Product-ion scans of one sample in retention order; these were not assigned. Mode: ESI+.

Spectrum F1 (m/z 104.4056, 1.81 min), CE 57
| m/z | rel. int. |
|---|---|
| 58.0657 | 26 |
| 59.0736 | 6 |
| 60.0814 | 100 |

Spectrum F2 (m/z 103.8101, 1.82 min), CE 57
| m/z | rel. int. |
|---|---|
| 58.0657 | 21 |
| 59.0735 | 5 |
| 60.0813 | 100 |

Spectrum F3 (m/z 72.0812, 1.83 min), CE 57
| m/z | rel. int. |
|---|---|
| 55.0548 | 9 |
| 56.0500 | 1 |
| 57.0579 | 4 |
| 72.0813 | 100 |

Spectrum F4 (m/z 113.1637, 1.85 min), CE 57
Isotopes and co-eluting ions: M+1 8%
| m/z | rel. int. |
|---|---|
| 83.9926 | 100 |

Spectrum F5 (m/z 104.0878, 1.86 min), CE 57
| m/z | rel. int. |
|---|---|
| 58.0657 | 23 |
| 59.0735 | 5 |
| 60.0813 | 100 |

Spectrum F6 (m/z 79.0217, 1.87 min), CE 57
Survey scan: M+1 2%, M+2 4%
| m/z | rel. int. |
|---|---|
| 61.0112 | 23 |
| 62.0190 | 7 |
| 63.9983 | 100 |
| 79.0216 | 95 |

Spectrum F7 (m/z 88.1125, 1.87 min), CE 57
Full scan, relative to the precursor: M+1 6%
| m/z | rel. int. |
|---|---|
| 53.0392 | 17 |
| 70.0656 | 9 |
| 71.0497 | 18 |
| 88.1125 | 100 |

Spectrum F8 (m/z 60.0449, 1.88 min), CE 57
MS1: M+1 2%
| m/z | rel. int. |
|---|---|
| 60.0449 | 100 |
| 60.0642 | 34 |

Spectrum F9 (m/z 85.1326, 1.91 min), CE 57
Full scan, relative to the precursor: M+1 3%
| m/z | rel. int. |
|---|---|
| 66.1159 | 99 |
| 68.1300 | 100 |
| 85.1326 | 44 |

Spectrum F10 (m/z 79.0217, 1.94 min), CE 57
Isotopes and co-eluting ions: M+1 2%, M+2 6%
| m/z | rel. int. |
|---|---|
| 61.0112 | 23 |
| 62.0190 | 7 |
| 62.9905 | 4 |
| 63.9983 | 100 |
| 79.0217 | 95 |

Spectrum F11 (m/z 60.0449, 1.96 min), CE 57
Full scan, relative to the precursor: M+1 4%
| m/z | rel. int. |
|---|---|
| 60.0449 | 100 |
| 60.0582 | 20 |
| 60.0642 | 64 |

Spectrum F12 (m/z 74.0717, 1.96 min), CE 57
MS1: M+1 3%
| m/z | rel. int. |
|---|---|
| 57.0453 | 100 |
| 74.0718 | 35 |

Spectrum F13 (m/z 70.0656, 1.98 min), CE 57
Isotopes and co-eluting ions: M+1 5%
| m/z | rel. int. |
|---|---|
| 68.0500 | 2 |
| 70.0656 | 100 |

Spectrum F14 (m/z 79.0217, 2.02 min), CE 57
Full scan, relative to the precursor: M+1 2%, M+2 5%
| m/z | rel. int. |
|---|---|
| 61.0112 | 24 |
| 62.0190 | 8 |
| 63.9983 | 100 |
| 79.0217 | 97 |

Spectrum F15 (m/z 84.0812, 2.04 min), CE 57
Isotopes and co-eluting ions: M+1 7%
| m/z | rel. int. |
|---|---|
| 55.0549 | 5 |
| 56.0501 | 13 |
| 67.0548 | 2 |
| 84.0813 | 100 |

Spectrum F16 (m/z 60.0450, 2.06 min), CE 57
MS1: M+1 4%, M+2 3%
| m/z | rel. int. |
|---|---|
| 50.9024 | 1 |
| 60.0450 | 100 |

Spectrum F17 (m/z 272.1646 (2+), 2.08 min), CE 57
| m/z | rel. int. |
|---|---|
| 67.0548 | 10 |
| 68.0501 | 3 |
| 70.0656 | 3 |
| 82.0655 | 3 |
| 83.0735 | 2 |
| 91.0546 | 12 |
| 93.0703 | 25 |
| 95.0495 | 5 |
| 96.0812 | 16 |
| 105.0451 | 2 |
| 124.1123 | 47 |
| 205.1010 | 5 |
| 272.1646 | 100 |
| 420.2166 | 13 |

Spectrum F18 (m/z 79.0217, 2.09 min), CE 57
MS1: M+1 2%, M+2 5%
| m/z | rel. int. |
|---|---|
| 61.0112 | 22 |
| 62.0190 | 8 |
| 63.9983 | 100 |
| 79.0217 | 97 |

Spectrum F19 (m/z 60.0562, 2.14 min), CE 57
| m/z | rel. int. |
|---|---|
| 60.0450 | 14 |
| 60.0562 | 100 |

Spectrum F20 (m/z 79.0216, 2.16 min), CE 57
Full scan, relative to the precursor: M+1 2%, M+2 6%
| m/z | rel. int. |
|---|---|
| 61.0112 | 23 |
| 62.0190 | 7 |
| 63.9983 | 100 |
| 79.0217 | 92 |

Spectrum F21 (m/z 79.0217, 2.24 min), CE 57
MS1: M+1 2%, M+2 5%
| m/z | rel. int. |
|---|---|
| 61.0112 | 24 |
| 62.0190 | 7 |
| 63.9983 | 100 |
| 79.0217 | 94 |

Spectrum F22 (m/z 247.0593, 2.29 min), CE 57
| m/z | rel. int. |
|---|---|
| 114.0930 | 45 |
| 219.1602 | 54 |
| 247.0581 | 100 |

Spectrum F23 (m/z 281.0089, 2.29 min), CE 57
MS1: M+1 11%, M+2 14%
| m/z | rel. int. |
|---|---|
| 281.0089 | 100 |

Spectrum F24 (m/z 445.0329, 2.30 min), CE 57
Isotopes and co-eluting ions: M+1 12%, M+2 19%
| m/z | rel. int. |
|---|---|
| 241.9979 | 100 |

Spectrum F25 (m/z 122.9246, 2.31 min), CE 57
| m/z | rel. int. |
|---|---|
| 66.9638 | 55 |
| 70.1092 | 60 |
| 74.6050 | 52 |
| 80.0499 | 100 |

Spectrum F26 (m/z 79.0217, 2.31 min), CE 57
| m/z | rel. int. |
|---|---|
| 61.0112 | 22 |
| 62.0190 | 7 |
| 63.9983 | 100 |
| 79.0217 | 98 |

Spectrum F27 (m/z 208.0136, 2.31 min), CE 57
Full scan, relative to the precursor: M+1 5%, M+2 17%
| m/z | rel. int. |
|---|---|
| 50.0737 | 2 |
| 104.9107 | 3 |
| 146.8081 | 2 |
| 208.0138 | 100 |

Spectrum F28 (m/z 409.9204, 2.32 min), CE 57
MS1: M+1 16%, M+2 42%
| m/z | rel. int. |
|---|---|
| 241.9981 | 100 |

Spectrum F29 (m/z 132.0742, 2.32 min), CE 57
| m/z | rel. int. |
|---|---|
| 86.0968 | 100 |

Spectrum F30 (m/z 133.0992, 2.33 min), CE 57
| m/z | rel. int. |
|---|---|
| 86.0968 | 23 |
| 87.1001 | 100 |

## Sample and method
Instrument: Thermo Q Exactive HF hybrid Orbitrap
Preparation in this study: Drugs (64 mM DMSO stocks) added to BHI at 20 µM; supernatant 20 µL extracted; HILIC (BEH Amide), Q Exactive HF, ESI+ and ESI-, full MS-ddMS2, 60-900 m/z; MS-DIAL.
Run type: medium control
Medium: Brain Heart Infusion
Dose: 20 µM
Material: bacterial growth medium
Treatment: Atropine
Study: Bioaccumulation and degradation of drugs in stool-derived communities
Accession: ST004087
